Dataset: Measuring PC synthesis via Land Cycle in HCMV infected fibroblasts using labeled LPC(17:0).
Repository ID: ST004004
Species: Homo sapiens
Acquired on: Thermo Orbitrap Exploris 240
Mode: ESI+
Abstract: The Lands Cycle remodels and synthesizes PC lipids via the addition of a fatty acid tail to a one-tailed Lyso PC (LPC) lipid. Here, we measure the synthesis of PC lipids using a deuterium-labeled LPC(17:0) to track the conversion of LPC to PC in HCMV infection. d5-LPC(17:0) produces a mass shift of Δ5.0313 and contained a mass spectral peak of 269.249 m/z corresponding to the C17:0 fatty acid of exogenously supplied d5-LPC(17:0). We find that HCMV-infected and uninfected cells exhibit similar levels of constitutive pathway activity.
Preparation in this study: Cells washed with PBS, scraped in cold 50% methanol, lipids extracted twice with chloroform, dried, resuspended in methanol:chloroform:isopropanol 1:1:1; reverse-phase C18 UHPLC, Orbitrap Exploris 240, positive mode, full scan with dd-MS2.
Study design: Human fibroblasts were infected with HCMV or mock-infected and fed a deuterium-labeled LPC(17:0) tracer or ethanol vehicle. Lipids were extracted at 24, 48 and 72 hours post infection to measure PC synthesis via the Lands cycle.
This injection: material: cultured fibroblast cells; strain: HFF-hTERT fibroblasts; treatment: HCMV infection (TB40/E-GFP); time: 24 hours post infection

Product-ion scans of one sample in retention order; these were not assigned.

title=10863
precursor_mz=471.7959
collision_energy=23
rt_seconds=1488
mass	RelativeIntensity
55.066	88
62.033	99
63.921	98
96.097	91
223.265	100
228.962	88
350.984	96
$$$$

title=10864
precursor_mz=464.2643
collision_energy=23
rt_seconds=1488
mass	RelativeIntensity
60.935	75
158.854	80
228.967	86
388.930	100
$$$$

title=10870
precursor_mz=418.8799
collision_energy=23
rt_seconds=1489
mass	RelativeIntensity
50.004	92
50.070	83
51.677	87
56.305	100
64.168	91
73.470	87
78.115	89
109.340	80
129.272	79
281.009	100
362.551	94
$$$$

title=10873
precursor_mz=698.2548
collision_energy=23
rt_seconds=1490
mass	RelativeIntensity
102.953	66
124.075	55
295.104	75
369.123	100
579.588	64
584.092	66
$$$$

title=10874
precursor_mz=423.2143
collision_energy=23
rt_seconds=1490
mass	RelativeIntensity
59.698	6
64.143	6
65.356	5
74.576	6
76.793	6
77.798	6
77.914	5
121.536	5
122.266	6
123.197	5
130.056	5
166.305	5
199.713	6
356.601	5
423.214	100
$$$$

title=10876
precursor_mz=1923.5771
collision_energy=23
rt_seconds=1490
mass	RelativeIntensity
223.314	84
870.937	89
1216.109	100
1705.621	92
1732.029	87
$$$$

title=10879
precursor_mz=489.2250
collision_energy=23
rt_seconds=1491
mass	RelativeIntensity
62.884	5
68.981	5
106.081	6
166.881	5
257.212	5
263.753	5
413.066	6
418.997	5
472.753	6
479.745	6
489.224	100
$$$$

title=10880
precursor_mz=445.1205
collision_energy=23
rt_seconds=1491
mass	RelativeIntensity
133.127	54
142.902	47
180.056	59
180.226	50
202.089	100
391.111	52
$$$$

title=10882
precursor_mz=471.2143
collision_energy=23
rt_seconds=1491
mass	RelativeIntensity
51.871	13
54.874	13
59.340	14
69.982	15
81.319	14
106.772	11
127.182	12
187.567	12
262.423	13
401.132	15
471.213	100
$$$$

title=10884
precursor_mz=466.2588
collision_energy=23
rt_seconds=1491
mass	RelativeIntensity
55.960	87
85.111	100
148.997	96
228.972	97
274.782	95
$$$$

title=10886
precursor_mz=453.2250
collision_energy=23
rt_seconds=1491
mass	RelativeIntensity
62.036	20
139.124	19
167.010	19
215.813	19
228.970	91
248.280	21
281.185	19
346.098	21
453.226	100
$$$$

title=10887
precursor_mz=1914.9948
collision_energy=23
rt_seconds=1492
mass	RelativeIntensity
202.089	44
209.139	21
228.967	100
308.290	21
749.074	23
803.785	23
958.252	24
1113.183	24
$$$$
